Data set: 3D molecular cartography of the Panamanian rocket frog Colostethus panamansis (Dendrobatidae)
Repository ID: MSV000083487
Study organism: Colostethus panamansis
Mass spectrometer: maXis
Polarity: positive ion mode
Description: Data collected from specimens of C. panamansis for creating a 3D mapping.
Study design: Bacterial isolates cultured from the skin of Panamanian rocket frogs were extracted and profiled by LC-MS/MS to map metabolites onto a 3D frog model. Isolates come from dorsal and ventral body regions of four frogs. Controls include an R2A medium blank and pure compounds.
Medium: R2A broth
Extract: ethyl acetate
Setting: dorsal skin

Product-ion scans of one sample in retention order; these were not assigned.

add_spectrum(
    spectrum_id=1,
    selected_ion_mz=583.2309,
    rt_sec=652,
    masses=[165.085, 175.035, 176.087, 181.085, 210.091, 243.196, 290.886, 291.230, 307.128, 361.293, 377.235, 401.217, 419.313, 436.204, 507.348, 538.282, 541.257, 558.029],
    heights=[916, 822, 670, 1000, 712, 678, 814, 653, 830, 729, 856, 644, 670, 746, 737, 644, 704, 720]
)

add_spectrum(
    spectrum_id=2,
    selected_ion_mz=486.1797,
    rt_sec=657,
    masses=[130.065, 145.015, 157.083, 174.084, 221.117, 253.058, 277.295, 279.137, 303.149, 304.158, 305.231, 313.133, 325.140, 343.142, 344.152, 356.177, 365.261, 484.403],
    heights=[1000, 95, 87, 81, 88, 91, 96, 82, 487, 133, 100, 201, 113, 535, 169, 93, 117, 89]
)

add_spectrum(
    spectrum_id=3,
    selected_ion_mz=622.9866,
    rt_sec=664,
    masses=[125.993, 287.947, 289.940, 291.936, 311.946, 331.952, 349.963, 351.963, 393.971, 413.976, 415.972, 455.986, 457.981, 475.991, 477.989, 540.005, 541.010, 558.017],
    heights=[56, 56, 50, 54, 66, 111, 44, 78, 269, 172, 163, 286, 72, 194, 383, 1000, 153, 264]
)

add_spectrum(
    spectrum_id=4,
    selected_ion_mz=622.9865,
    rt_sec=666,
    masses=[287.951, 289.942, 290.001, 331.954, 351.961, 353.952, 393.969, 394.977, 413.972, 414.972, 415.974, 455.988, 457.982, 475.993, 477.988, 540.005, 541.008, 558.014],
    heights=[55, 69, 56, 86, 121, 47, 173, 43, 173, 46, 73, 194, 52, 234, 365, 1000, 178, 260]
)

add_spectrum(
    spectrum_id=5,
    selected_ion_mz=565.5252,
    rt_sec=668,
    masses=[163.080, 219.136, 249.165, 281.293, 282.277, 283.278, 299.306, 309.323, 310.309, 311.314, 323.255, 327.107, 327.344, 328.337, 375.171, 477.221, 563.150, 563.354],
    heights=[40, 31, 37, 173, 884, 136, 241, 141, 1000, 224, 31, 39, 82, 76, 34, 31, 30, 38]
)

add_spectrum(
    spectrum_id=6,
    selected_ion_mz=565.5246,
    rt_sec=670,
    masses=[176.079, 182.052, 197.056, 263.208, 281.294, 282.278, 283.282, 299.305, 300.308, 303.106, 309.324, 310.310, 310.376, 311.311, 313.109, 327.336, 328.350, 531.284],
    heights=[32, 27, 30, 31, 142, 1000, 195, 104, 63, 26, 123, 739, 26, 192, 26, 162, 47, 30]
)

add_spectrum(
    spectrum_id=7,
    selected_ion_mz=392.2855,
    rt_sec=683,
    masses=[108.089, 123.078, 123.114, 126.099, 149.031, 174.089, 177.163, 193.086, 232.063, 245.223, 250.178, 263.162, 264.193, 299.173, 350.210, 375.178, 390.060, 390.293],
    heights=[170, 109, 143, 108, 93, 126, 100, 95, 103, 101, 1000, 82, 614, 86, 103, 116, 83, 363]
)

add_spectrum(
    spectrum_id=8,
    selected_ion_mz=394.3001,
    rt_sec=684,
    masses=[111.108, 149.027, 163.151, 197.139, 203.060, 218.164, 221.112, 225.165, 236.160, 237.166, 250.176, 264.189, 280.106, 280.153, 291.173, 308.135, 346.226, 392.313],
    heights=[52, 36, 65, 47, 38, 47, 37, 46, 368, 87, 74, 47, 38, 39, 60, 36, 44, 1000]
)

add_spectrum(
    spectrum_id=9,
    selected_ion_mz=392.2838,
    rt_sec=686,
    masses=[95.084, 121.098, 125.096, 137.058, 149.026, 190.785, 222.151, 236.168, 237.104, 241.104, 250.179, 251.149, 253.014, 319.084, 335.252, 350.207, 375.295, 390.280],
    heights=[233, 212, 226, 212, 407, 231, 155, 598, 149, 168, 1000, 193, 153, 226, 285, 220, 149, 226]
)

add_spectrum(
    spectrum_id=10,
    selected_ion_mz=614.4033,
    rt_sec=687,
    masses=[149.129, 177.109, 225.077, 227.199, 228.208, 229.204, 231.167, 257.074, 269.110, 307.150, 355.135, 360.021, 364.252, 369.143, 517.284, 518.300, 551.830, 611.361],
    heights=[33, 55, 61, 1000, 141, 44, 32, 33, 34, 41, 44, 31, 36, 36, 83, 33, 31, 48]
)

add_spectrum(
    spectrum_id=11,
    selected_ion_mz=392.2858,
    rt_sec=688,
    masses=[106.966, 109.064, 123.078, 129.100, 161.139, 166.133, 179.104, 186.974, 205.022, 211.075, 226.222, 236.137, 236.160, 255.239, 264.196, 281.194, 372.356, 390.297],
    heights=[203, 230, 277, 261, 196, 178, 200, 180, 187, 216, 214, 180, 340, 282, 284, 169, 216, 1000]
)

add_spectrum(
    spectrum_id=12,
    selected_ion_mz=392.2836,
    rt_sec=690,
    masses=[108.090, 123.079, 149.022, 150.018, 153.037, 160.079, 181.151, 209.163, 227.201, 235.088, 236.166, 250.184, 264.190, 277.144, 341.855, 374.312, 390.254, 390.298],
    heights=[168, 173, 173, 231, 276, 220, 202, 235, 1000, 148, 164, 183, 221, 162, 148, 156, 181, 755]
)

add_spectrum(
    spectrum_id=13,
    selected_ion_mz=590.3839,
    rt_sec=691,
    masses=[121.063, 133.087, 147.081, 165.091, 177.110, 209.119, 247.208, 291.232, 292.239, 305.247, 310.310, 319.221, 327.335, 351.291, 573.405, 574.404, 587.547, 588.548],
    heights=[82, 224, 62, 149, 55, 64, 204, 224, 45, 54, 143, 48, 68, 47, 91, 55, 1000, 608]
)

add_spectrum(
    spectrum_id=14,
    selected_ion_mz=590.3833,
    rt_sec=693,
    masses=[121.065, 123.082, 161.134, 165.085, 209.113, 247.204, 289.171, 291.232, 309.322, 310.313, 311.307, 327.334, 351.294, 392.310, 587.449, 587.547, 588.369, 588.551],
    heights=[82, 38, 35, 35, 48, 58, 71, 38, 78, 200, 38, 69, 38, 44, 49, 1000, 47, 657]
)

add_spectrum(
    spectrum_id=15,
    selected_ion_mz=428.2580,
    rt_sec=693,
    masses=[95.087, 137.095, 149.024, 163.144, 236.163, 239.104, 250.177, 253.097, 266.133, 289.170, 298.165, 299.196, 323.260, 342.099, 382.234, 392.314, 393.321, 409.278],
    heights=[126, 68, 76, 88, 93, 74, 203, 92, 68, 69, 155, 81, 73, 71, 119, 1000, 239, 121]
)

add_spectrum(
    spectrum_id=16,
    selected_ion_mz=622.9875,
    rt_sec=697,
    masses=[168.005, 309.948, 331.956, 351.960, 352.950, 353.957, 393.971, 413.979, 415.971, 455.990, 457.984, 475.992, 477.987, 478.988, 539.936, 540.004, 541.005, 558.015],
    heights=[55, 68, 88, 62, 56, 52, 175, 156, 137, 172, 83, 205, 461, 53, 43, 1000, 136, 314]
)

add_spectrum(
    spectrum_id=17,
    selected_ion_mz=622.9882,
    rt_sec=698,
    masses=[245.936, 269.943, 289.941, 329.952, 331.950, 351.958, 354.943, 373.965, 393.969, 413.974, 415.971, 455.988, 475.992, 477.991, 540.003, 541.004, 558.016, 559.019],
    heights=[63, 57, 87, 55, 183, 85, 61, 88, 275, 221, 127, 197, 262, 375, 1000, 170, 368, 61]
)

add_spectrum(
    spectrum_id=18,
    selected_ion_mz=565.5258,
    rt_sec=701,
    masses=[281.292, 282.279, 283.280, 299.306, 300.308, 308.294, 309.299, 309.330, 310.271, 310.310, 311.315, 327.334, 328.345, 390.300, 391.305, 562.401, 563.330, 563.403],
    heights=[170, 1000, 154, 210, 26, 31, 30, 130, 27, 951, 257, 159, 88, 38, 23, 72, 29, 38]
)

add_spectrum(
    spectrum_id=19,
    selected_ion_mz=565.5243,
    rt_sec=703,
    masses=[183.115, 281.293, 282.277, 283.280, 284.279, 299.306, 300.304, 308.290, 309.325, 310.309, 311.313, 327.336, 328.335, 361.059, 390.297, 562.396, 563.389],
    heights=[22, 173, 973, 180, 27, 201, 75, 23, 178, 1000, 284, 94, 21, 23, 61, 80, 30]
)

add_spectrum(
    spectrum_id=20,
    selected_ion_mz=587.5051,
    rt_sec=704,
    masses=[140.064, 143.119, 155.107, 165.081, 170.157, 174.973, 199.010, 219.172, 220.175, 307.250, 317.180, 322.308, 331.141, 370.175, 390.296, 391.297, 557.991, 584.275],
    heights=[160, 194, 168, 173, 168, 169, 183, 1000, 343, 255, 169, 175, 164, 368, 330, 432, 175, 189]
)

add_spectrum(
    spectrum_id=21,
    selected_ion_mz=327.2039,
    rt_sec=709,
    masses=[97.071, 107.104, 119.013, 164.122, 167.062, 182.104, 185.070, 195.060, 211.112, 213.074, 218.956, 223.113, 253.180, 258.156, 280.146, 284.141, 287.147, 325.218],
    heights=[587, 383, 462, 321, 862, 329, 550, 521, 408, 550, 362, 333, 312, 312, 879, 321, 371, 1000]
)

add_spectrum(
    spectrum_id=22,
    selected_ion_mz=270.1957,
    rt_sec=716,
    masses=[98.058, 116.110, 126.093, 133.038, 140.106, 167.118, 168.100, 169.101, 171.126, 185.112, 195.135, 196.096, 201.133, 207.147, 224.129, 225.157, 226.143, 227.115],
    heights=[57, 69, 152, 57, 266, 449, 406, 107, 61, 60, 61, 76, 61, 95, 176, 1000, 260, 91]
)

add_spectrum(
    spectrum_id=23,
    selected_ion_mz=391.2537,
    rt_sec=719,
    masses=[95.079, 126.060, 135.077, 147.046, 149.021, 161.132, 166.163, 188.106, 192.980, 195.125, 203.101, 256.133, 281.079, 291.195, 319.164, 344.171, 389.260, 389.293],
    heights=[393, 448, 393, 512, 716, 502, 577, 423, 448, 408, 373, 438, 492, 492, 443, 448, 1000, 547]
)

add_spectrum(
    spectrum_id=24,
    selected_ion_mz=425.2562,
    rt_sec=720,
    masses=[108.052, 148.036, 149.091, 149.134, 152.987, 181.084, 195.100, 213.069, 220.138, 235.109, 295.167, 298.167, 325.199, 333.127, 337.221, 365.192, 423.273, 423.405],
    heights=[372, 372, 415, 346, 350, 372, 379, 433, 361, 487, 516, 986, 358, 527, 415, 350, 1000, 448]
)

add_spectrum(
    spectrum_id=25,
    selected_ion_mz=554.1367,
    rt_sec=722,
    masses=[223.064, 224.063, 225.042, 226.042, 227.038, 267.000, 281.050, 285.008, 286.009, 299.061, 300.061, 301.058, 303.019, 355.069, 356.071, 357.068, 371.099, 373.083],
    heights=[854, 176, 795, 161, 102, 130, 128, 606, 161, 1000, 240, 135, 163, 988, 304, 177, 100, 101]
)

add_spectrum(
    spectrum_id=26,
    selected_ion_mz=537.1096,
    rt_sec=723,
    masses=[223.057, 225.042, 254.243, 281.294, 282.279, 283.027, 283.280, 285.008, 285.043, 299.054, 299.304, 300.060, 303.015, 309.329, 355.065, 356.069, 461.293, 535.315],
    heights=[38, 29, 26, 161, 1000, 31, 132, 29, 38, 26, 130, 28, 38, 29, 73, 53, 38, 25]
)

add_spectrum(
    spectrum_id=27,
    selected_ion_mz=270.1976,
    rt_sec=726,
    masses=[109.101, 119.083, 126.090, 140.105, 149.068, 165.143, 167.075, 167.117, 168.101, 169.086, 175.112, 207.151, 212.092, 215.182, 224.124, 225.157, 226.160, 229.006],
    heights=[45, 51, 73, 118, 39, 44, 44, 183, 347, 45, 36, 235, 37, 38, 43, 1000, 123, 54]
)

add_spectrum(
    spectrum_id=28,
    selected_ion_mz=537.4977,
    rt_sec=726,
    masses=[254.246, 281.292, 282.278, 283.283, 284.286, 299.304, 300.300, 310.307, 461.266],
    heights=[37, 122, 1000, 86, 21, 127, 22, 36, 21]
)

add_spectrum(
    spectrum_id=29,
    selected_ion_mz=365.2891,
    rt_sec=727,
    masses=[95.082, 133.095, 137.092, 138.092, 194.189, 208.168, 219.176, 222.188, 236.203, 237.112, 307.153, 320.293, 321.187, 321.297, 348.289, 349.294, 363.184, 363.283],
    heights=[51, 46, 41, 39, 118, 141, 59, 74, 52, 42, 42, 1000, 42, 207, 660, 162, 42, 65]
)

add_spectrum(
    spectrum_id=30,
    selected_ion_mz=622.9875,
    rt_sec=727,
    masses=[291.937, 329.961, 331.952, 351.956, 393.934, 393.971, 395.968, 413.978, 415.975, 455.989, 457.977, 475.993, 477.988, 540.005, 541.012, 558.022, 619.436, 620.436],
    heights=[70, 81, 193, 98, 67, 192, 67, 180, 129, 139, 64, 215, 426, 1000, 103, 314, 61, 103]
)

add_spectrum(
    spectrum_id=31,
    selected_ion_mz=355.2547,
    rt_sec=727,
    masses=[95.087, 96.087, 103.077, 151.048, 161.132, 179.140, 205.160, 225.158, 237.064, 248.253, 282.278, 294.217, 297.142, 309.137, 310.213, 319.303, 336.347, 353.210],
    heights=[773, 412, 395, 450, 361, 1000, 404, 710, 378, 416, 382, 336, 370, 332, 336, 328, 382, 408]
)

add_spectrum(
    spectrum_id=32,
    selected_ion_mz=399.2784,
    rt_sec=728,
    masses=[121.065, 123.078, 133.100, 155.124, 156.138, 159.114, 188.153, 229.135, 262.262, 273.184, 291.172, 298.229, 307.139, 310.199, 337.243, 343.214, 397.167, 397.285],
    heights=[542, 542, 486, 678, 605, 559, 638, 650, 542, 480, 915, 559, 570, 559, 492, 1000, 723, 537]
)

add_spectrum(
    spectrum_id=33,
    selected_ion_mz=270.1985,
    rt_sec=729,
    masses=[98.060, 112.073, 122.156, 124.083, 124.109, 140.107, 145.104, 167.114, 168.101, 169.087, 169.101, 172.088, 207.145, 210.116, 224.128, 225.159, 226.156, 227.145],
    heights=[44, 64, 35, 34, 40, 107, 65, 52, 286, 67, 78, 37, 143, 41, 110, 1000, 167, 74]
)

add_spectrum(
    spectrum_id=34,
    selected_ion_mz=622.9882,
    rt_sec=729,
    masses=[289.942, 329.953, 331.952, 371.967, 373.959, 391.977, 393.969, 413.982, 415.973, 455.985, 475.989, 477.993, 540.005, 541.011, 558.012, 619.449, 620.436, 621.435],
    heights=[95, 91, 158, 76, 118, 83, 205, 186, 190, 248, 343, 328, 1000, 218, 296, 105, 112, 104]
)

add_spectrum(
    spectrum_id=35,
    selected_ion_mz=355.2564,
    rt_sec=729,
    masses=[110.107, 128.146, 133.099, 136.124, 150.092, 151.112, 168.095, 224.126, 229.026, 240.146, 256.176, 284.293, 308.134, 310.210, 319.302, 338.372, 353.229, 353.361],
    heights=[683, 756, 561, 727, 525, 806, 554, 929, 504, 612, 496, 676, 820, 950, 964, 612, 1000, 604]
)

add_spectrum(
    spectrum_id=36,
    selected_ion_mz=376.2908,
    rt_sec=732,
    masses=[95.051, 117.066, 133.106, 141.094, 173.046, 212.006, 219.208, 231.017, 233.078, 237.118, 249.003, 273.113, 300.043, 317.248, 319.084, 319.180, 332.097, 374.300],
    heights=[26, 27, 49, 33, 41, 32, 40, 28, 40, 30, 28, 31, 35, 34, 43, 42, 33, 1000]
)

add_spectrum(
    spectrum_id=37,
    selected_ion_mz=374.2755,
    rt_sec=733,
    masses=[110.103, 137.134, 143.085, 159.100, 174.056, 199.144, 209.014, 215.175, 229.007, 246.073, 246.194, 247.097, 255.187, 292.302, 295.177, 314.211, 317.201, 320.176],
    heights=[672, 697, 738, 713, 852, 770, 614, 1000, 631, 746, 705, 631, 631, 910, 738, 607, 656, 738]
)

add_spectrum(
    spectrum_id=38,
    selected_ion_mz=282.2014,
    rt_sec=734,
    masses=[107.011, 109.097, 121.061, 134.097, 135.100, 149.023, 170.078, 183.101, 197.112, 206.904, 210.135, 211.136, 224.132, 235.143, 238.107, 238.149, 243.126, 263.283],
    heights=[64, 86, 58, 1000, 171, 149, 59, 68, 63, 60, 132, 165, 61, 61, 66, 62, 104, 64]
)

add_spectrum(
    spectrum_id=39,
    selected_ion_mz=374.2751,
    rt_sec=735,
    masses=[98.103, 123.045, 123.079, 123.117, 125.067, 152.108, 179.065, 193.123, 209.072, 226.913, 227.027, 247.013, 249.015, 260.232, 273.058, 315.195, 317.205, 372.304],
    heights=[543, 865, 446, 704, 532, 473, 505, 688, 548, 500, 489, 1000, 774, 457, 553, 553, 795, 489]
)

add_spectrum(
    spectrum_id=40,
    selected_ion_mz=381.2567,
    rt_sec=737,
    masses=[123.042, 126.091, 178.085, 180.103, 225.163, 234.111, 235.110, 236.124, 263.140, 279.169, 291.171, 295.198, 308.187, 336.225, 336.320, 337.230, 364.319, 379.139],
    heights=[95, 145, 97, 273, 159, 519, 86, 228, 153, 132, 814, 111, 97, 1000, 103, 258, 297, 94]
)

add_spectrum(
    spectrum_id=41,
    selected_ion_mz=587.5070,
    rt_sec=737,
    masses=[97.067, 101.061, 131.088, 133.073, 147.055, 149.130, 169.110, 173.076, 234.126, 302.319, 307.260, 315.191, 327.194, 367.209, 376.322, 381.198, 558.015, 584.910],
    heights=[583, 640, 526, 588, 674, 817, 554, 1000, 583, 537, 617, 577, 571, 548, 760, 526, 743, 531]
)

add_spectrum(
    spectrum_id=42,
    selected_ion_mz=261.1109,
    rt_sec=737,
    masses=[120.087, 124.074, 131.084, 165.104, 172.092, 176.143, 186.048, 192.107, 192.134, 200.089, 200.137, 201.135, 218.136, 221.125],
    heights=[672, 588, 992, 756, 630, 605, 571, 571, 739, 571, 563, 916, 1000, 689]
)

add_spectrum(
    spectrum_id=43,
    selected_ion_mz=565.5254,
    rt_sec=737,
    masses=[118.091, 163.108, 249.111, 271.121, 281.296, 282.278, 283.282, 299.304, 300.311, 309.326, 310.310, 311.310, 312.314, 315.145, 327.334, 328.336, 562.379, 562.518],
    heights=[33, 32, 32, 38, 171, 801, 171, 201, 53, 264, 1000, 226, 54, 31, 292, 86, 33, 63]
)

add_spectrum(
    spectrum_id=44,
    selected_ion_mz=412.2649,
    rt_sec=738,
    masses=[140.970, 376.316, 377.323, 378.330],
    heights=[26, 1000, 188, 41]
)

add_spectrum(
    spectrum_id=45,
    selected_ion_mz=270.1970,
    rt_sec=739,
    masses=[95.083, 97.065, 98.059, 112.078, 123.080, 140.109, 150.093, 167.071, 167.118, 167.889, 168.102, 169.088, 169.105, 207.151, 208.156, 225.159, 226.163, 230.143],
    heights=[63, 28, 48, 43, 28, 146, 30, 31, 186, 33, 320, 40, 41, 213, 51, 1000, 138, 51]
)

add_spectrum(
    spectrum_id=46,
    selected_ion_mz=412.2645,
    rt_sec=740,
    masses=[376.318, 377.323, 378.330],
    heights=[1000, 230, 21]
)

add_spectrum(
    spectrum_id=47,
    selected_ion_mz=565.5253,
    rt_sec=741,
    masses=[101.062, 198.083, 267.124, 281.295, 282.137, 282.278, 283.280, 284.281, 299.309, 309.325, 310.309, 311.308, 321.216, 327.337, 328.330, 505.216, 563.374, 563.441],
    heights=[28, 27, 27, 183, 27, 812, 191, 35, 165, 132, 1000, 183, 29, 113, 46, 38, 29, 30]
)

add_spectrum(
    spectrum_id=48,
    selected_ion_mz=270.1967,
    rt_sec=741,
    masses=[126.093, 140.106, 150.089, 167.119, 168.100, 168.123, 169.084, 169.109, 179.116, 196.130, 207.148, 211.096, 215.141, 224.127, 225.158, 226.135, 226.162, 230.133],
    heights=[55, 188, 37, 189, 266, 67, 38, 53, 51, 62, 305, 29, 35, 32, 1000, 57, 200, 29]
)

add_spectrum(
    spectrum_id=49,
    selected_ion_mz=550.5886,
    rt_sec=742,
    masses=[133.108, 163.000, 165.129, 183.096, 191.099, 193.009, 225.038, 285.005, 298.338, 299.066, 299.352, 305.130, 323.141, 376.313, 473.431, 503.318, 505.267, 547.484],
    heights=[319, 306, 294, 397, 322, 481, 341, 300, 1000, 372, 431, 347, 331, 793, 334, 306, 309, 312]
)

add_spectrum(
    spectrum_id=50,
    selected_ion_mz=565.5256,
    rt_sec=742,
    masses=[95.091, 121.062, 136.083, 156.099, 188.084, 281.293, 282.277, 283.283, 299.304, 300.298, 309.324, 310.307, 311.312, 327.335, 328.341, 478.221, 563.265, 563.435],
    heights=[50, 53, 44, 50, 41, 145, 1000, 238, 327, 49, 295, 966, 285, 141, 71, 40, 40, 51]
)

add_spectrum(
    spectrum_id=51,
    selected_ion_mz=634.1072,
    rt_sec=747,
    masses=[149.044, 167.057, 223.063, 224.060, 225.042, 226.047, 227.037, 283.043, 287.007, 300.063, 301.055, 301.085, 302.061, 356.068, 357.069, 358.067, 361.028, 373.099],
    heights=[231, 250, 592, 272, 530, 240, 462, 278, 628, 604, 465, 268, 231, 324, 1000, 844, 438, 316]
)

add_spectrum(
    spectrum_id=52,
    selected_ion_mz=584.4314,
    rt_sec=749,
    masses=[107.072, 155.104, 163.118, 177.112, 239.145, 254.247, 282.279, 287.131, 299.306, 300.306, 310.311, 365.152, 475.995, 537.242, 558.037, 567.438, 581.418, 582.401],
    heights=[208, 161, 161, 189, 223, 166, 1000, 185, 444, 192, 236, 215, 161, 174, 213, 215, 211, 181]
)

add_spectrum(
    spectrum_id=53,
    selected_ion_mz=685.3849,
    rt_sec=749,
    masses=[153.050, 173.061, 201.131, 233.100, 236.180, 253.108, 269.137, 305.257, 323.146, 358.241, 376.321, 495.268, 496.259, 497.270, 552.342, 553.321, 609.397, 616.586],
    heights=[559, 585, 537, 542, 548, 542, 825, 553, 670, 846, 1000, 585, 969, 729, 793, 638, 920, 644]
)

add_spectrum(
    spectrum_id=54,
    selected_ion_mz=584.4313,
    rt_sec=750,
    masses=[111.040, 117.093, 133.086, 167.056, 177.016, 177.115, 203.110, 203.998, 227.111, 232.125, 253.255, 282.281, 289.964, 297.297, 310.303, 376.330, 537.532, 582.412],
    heights=[211, 242, 656, 194, 127, 176, 138, 135, 154, 251, 136, 1000, 135, 151, 144, 229, 159, 167]
)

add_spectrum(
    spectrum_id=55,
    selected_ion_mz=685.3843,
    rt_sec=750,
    masses=[123.042, 137.136, 231.125, 233.176, 234.184, 235.135, 237.111, 291.088, 295.156, 335.212, 376.316, 377.326, 496.265, 553.336, 559.535, 608.386, 609.388, 683.424],
    heights=[449, 351, 330, 287, 296, 281, 577, 313, 310, 339, 530, 348, 339, 1000, 304, 449, 414, 417]
)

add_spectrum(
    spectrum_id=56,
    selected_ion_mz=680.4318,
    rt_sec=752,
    masses=[193.081, 383.133, 391.357, 439.200, 440.206, 495.265, 496.273, 551.325, 552.333, 553.328, 559.524, 607.390, 608.391, 663.456, 664.460, 665.443, 677.484, 677.522],
    heights=[65, 49, 40, 217, 67, 1000, 283, 962, 259, 52, 40, 800, 146, 417, 215, 52, 61, 45]
)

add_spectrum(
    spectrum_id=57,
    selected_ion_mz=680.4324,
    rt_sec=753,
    masses=[115.074, 329.153, 383.141, 439.203, 440.207, 495.266, 496.265, 497.269, 551.328, 552.332, 607.388, 608.391, 609.394, 663.449, 664.464, 677.420, 677.464, 677.491],
    heights=[65, 48, 88, 408, 59, 764, 381, 123, 1000, 413, 809, 271, 84, 459, 210, 59, 107, 95]
)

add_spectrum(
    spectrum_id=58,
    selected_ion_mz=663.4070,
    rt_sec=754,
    masses=[167.064, 179.103, 193.084, 205.083, 313.141, 376.324, 377.324, 385.213, 439.199, 495.265, 496.279, 497.271, 551.328, 552.336, 607.391, 661.432, 661.474, 661.543],
    heights=[74, 81, 124, 76, 121, 92, 123, 78, 509, 1000, 128, 114, 551, 201, 197, 183, 177, 113]
)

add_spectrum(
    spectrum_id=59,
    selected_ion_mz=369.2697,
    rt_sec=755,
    masses=[130.068, 133.070, 137.132, 145.103, 151.152, 163.079, 165.043, 179.066, 181.078, 200.998, 207.082, 209.077, 210.073, 221.113, 247.014, 288.094, 295.157, 367.230],
    heights=[699, 787, 1000, 713, 611, 823, 647, 750, 713, 640, 640, 603, 669, 669, 971, 618, 706, 941]
)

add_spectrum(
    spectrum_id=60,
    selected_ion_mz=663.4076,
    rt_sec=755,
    masses=[123.041, 198.865, 237.114, 334.266, 376.309, 383.140, 434.242, 439.203, 440.209, 495.266, 496.271, 551.327, 552.329, 553.341, 607.382, 608.395, 660.471, 661.493],
    heights=[86, 107, 108, 84, 101, 117, 93, 575, 107, 1000, 549, 652, 267, 101, 308, 180, 91, 210]
)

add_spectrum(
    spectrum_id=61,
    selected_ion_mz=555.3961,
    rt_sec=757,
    masses=[109.098, 123.043, 136.061, 137.062, 137.094, 167.111, 177.091, 195.099, 204.122, 237.104, 238.115, 283.048, 335.293, 353.314, 487.377, 488.373, 489.366, 552.641],
    heights=[54, 39, 1000, 62, 42, 41, 55, 47, 194, 58, 38, 38, 168, 41, 381, 140, 102, 48]
)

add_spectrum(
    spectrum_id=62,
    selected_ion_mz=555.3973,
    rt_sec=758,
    masses=[109.104, 123.080, 136.061, 137.064, 148.063, 204.122, 205.124, 212.179, 307.295, 311.167, 335.293, 356.068, 426.344, 470.358, 471.354, 487.375, 488.368, 489.389],
    heights=[39, 55, 1000, 121, 117, 207, 49, 43, 57, 39, 150, 49, 38, 50, 55, 487, 172, 63]
)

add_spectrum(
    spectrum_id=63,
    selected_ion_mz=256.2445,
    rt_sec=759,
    masses=[96.081, 97.060, 99.070, 116.108, 124.037, 124.121, 127.073, 140.066, 141.130, 155.069, 158.154, 160.102, 173.172, 186.186, 210.111, 211.155, 212.128, 231.128],
    heights=[209, 224, 216, 481, 291, 186, 303, 274, 188, 709, 310, 190, 209, 476, 560, 250, 1000, 188]
)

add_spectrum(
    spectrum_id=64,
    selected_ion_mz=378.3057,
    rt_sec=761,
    masses=[126.090, 133.106, 135.079, 166.084, 168.112, 181.099, 193.088, 194.086, 211.942, 225.156, 232.975, 234.110, 263.169, 291.172, 295.216, 336.225, 359.303, 376.319],
    heights=[394, 569, 300, 310, 317, 337, 300, 337, 354, 350, 303, 1000, 397, 384, 340, 865, 677, 377]
)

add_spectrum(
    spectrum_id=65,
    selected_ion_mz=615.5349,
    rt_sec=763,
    masses=[123.043, 179.067, 182.046, 197.074, 248.093, 251.123, 255.116, 266.105, 266.175, 267.185, 367.183, 374.304, 533.358, 559.515, 560.517, 612.410, 613.420, 613.488],
    heights=[188, 228, 573, 212, 176, 237, 261, 186, 393, 269, 202, 462, 307, 1000, 248, 206, 328, 248]
)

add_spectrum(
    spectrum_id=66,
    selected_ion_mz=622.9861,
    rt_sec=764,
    masses=[105.072, 123.040, 197.079, 227.964, 246.922, 269.936, 353.948, 393.969, 413.977, 455.989, 475.996, 477.991, 478.973, 533.267, 540.006, 558.015, 587.431, 621.412],
    heights=[84, 86, 97, 105, 102, 107, 89, 287, 90, 170, 299, 363, 112, 105, 1000, 332, 90, 91]
)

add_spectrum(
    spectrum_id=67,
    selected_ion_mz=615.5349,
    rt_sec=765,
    masses=[182.047, 195.101, 249.146, 266.113, 275.138, 295.275, 338.245, 372.292, 374.302, 377.228, 429.041, 471.289, 497.233, 533.378, 559.515, 560.524, 613.362, 613.439],
    heights=[564, 339, 249, 504, 228, 300, 216, 225, 262, 252, 218, 247, 269, 339, 1000, 526, 329, 237]
)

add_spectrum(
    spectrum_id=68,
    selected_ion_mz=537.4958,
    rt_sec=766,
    masses=[123.081, 175.011, 254.252, 255.257, 281.292, 282.279, 283.283, 286.045, 299.306, 300.303, 310.313],
    heights=[27, 20, 45, 27, 179, 1000, 195, 20, 144, 41, 24]
)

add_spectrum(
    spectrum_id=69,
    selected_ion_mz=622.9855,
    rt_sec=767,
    masses=[245.942, 265.938, 269.930, 287.947, 289.941, 333.958, 353.956, 376.320, 393.957, 413.977, 415.972, 455.996, 457.990, 475.992, 477.987, 540.009, 540.998, 558.017],
    heights=[116, 120, 129, 120, 110, 120, 128, 156, 167, 223, 157, 152, 112, 199, 497, 1000, 295, 489]
)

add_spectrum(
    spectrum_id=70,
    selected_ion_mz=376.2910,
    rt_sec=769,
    masses=[135.040, 135.122, 141.096, 148.088, 151.100, 163.108, 175.149, 180.101, 183.114, 227.171, 232.137, 245.219, 250.173, 311.163, 321.158, 374.194, 374.228, 374.388],
    heights=[583, 653, 861, 798, 493, 542, 736, 577, 493, 660, 486, 806, 716, 555, 507, 569, 1000, 590]
)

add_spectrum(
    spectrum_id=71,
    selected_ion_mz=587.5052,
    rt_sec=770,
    masses=[177.109, 181.083, 190.049, 209.080, 212.164, 239.132, 253.112, 261.227, 293.214, 303.168, 311.231, 317.235, 333.213, 338.306, 503.093, 503.417, 541.458, 585.527],
    heights=[557, 1000, 464, 475, 481, 464, 481, 454, 459, 514, 678, 502, 464, 508, 470, 481, 492, 612]
)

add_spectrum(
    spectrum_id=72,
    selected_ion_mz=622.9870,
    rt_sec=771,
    masses=[245.943, 250.980, 287.947, 289.945, 351.954, 353.958, 393.967, 413.975, 416.954, 455.993, 457.987, 475.990, 477.986, 478.260, 540.006, 541.012, 558.015, 621.455],
    heights=[93, 86, 89, 85, 112, 131, 366, 285, 131, 94, 114, 221, 375, 103, 1000, 169, 416, 118]
)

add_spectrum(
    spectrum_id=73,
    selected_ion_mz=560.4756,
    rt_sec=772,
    masses=[136.058, 145.109, 251.037, 251.126, 253.147, 263.012, 278.159, 282.284, 303.128, 307.125, 339.160, 349.225, 355.205, 435.379, 473.386, 477.221, 489.370, 557.372],
    heights=[730, 681, 667, 816, 724, 695, 667, 596, 574, 582, 808, 702, 688, 1000, 631, 553, 794, 893]
)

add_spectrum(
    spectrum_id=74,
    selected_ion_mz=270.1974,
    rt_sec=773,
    masses=[99.065, 112.075, 126.091, 140.107, 150.090, 151.981, 167.071, 167.118, 168.100, 169.087, 169.108, 179.117, 207.146, 208.144, 225.156, 226.140, 228.151, 270.198],
    heights=[42, 47, 41, 284, 102, 53, 94, 156, 421, 66, 49, 97, 249, 48, 1000, 193, 56, 91]
)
